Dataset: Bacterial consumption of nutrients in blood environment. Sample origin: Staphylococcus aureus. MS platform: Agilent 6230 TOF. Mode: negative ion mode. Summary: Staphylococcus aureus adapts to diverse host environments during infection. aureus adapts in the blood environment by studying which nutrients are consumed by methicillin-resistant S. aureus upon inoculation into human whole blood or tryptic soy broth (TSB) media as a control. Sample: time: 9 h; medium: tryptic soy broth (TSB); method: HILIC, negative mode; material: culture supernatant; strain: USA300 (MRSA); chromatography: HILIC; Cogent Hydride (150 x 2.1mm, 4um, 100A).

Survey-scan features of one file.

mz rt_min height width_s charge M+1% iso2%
356.119 9.40 6.8e3 11 - - -
555.244 9.42 2.0e4 12 1 28 -
574.284 9.42 6.8e3 4 - - -
330.138 9.42 5.6e3 17 - - -
333.139 9.43 4.1e4 9 1 17 -
351.095 9.43 8.5e3 10 - - -
327.091 9.43 6.6e3 8 - - -
309.097 9.43 6.5e3 5 - - -
111.861 9.43 6.1e3 10 - - -
583.247 9.43 5.4e3 12 - - -
295.071 9.45 3.8e4 5 - - -
369.117 9.45 3.6e4 9 - - -
259.103 9.45 2.8e4 9 1 15 -
372.113 9.45 1.1e4 10 - - -
704.304 9.45 6.0e3 9 1 55 -
311.096 9.45 5.4e3 5 - - -
609.248 9.45 5.4e3 20 - - -
361.090 9.45 5.3e3 8 - - -
576.269 9.47 3.4e4 11 1 38 -
371.120 9.47 2.1e4 9 - - -
333.078 9.47 1.9e4 13 - - -
906.381 9.47 1.3e4 12 1 43 -
571.237 9.47 1.1e4 5 1 39 -
401.078 9.47 1.0e4 7 - - -
526.211 9.47 5.3e3 11 - - -
620.215 9.48 3.4e4 9 1 31 -
884.399 9.48 2.8e4 10 1 48 15
531.195 9.48 2.5e4 6 1 36 -
584.302 9.48 1.2e4 11 1 38 -
569.232 9.48 1.2e4 7 - - -
703.234 9.48 9.0e3 11 - - -
499.218 9.48 8.2e3 5 1 41 -
448.169 9.48 7.8e3 9 1 40 -
644.245 9.48 6.8e3 14 - - -
654.287 9.48 6.3e3 9 - - -
498.193 9.48 5.9e3 6 - - -
363.063 9.48 5.4e3 11 - - -
635.247 9.50 3.3e4 11 1 35 15
417.121 9.50 2.4e4 8 - - -
328.090 9.50 1.4e4 9 - - -
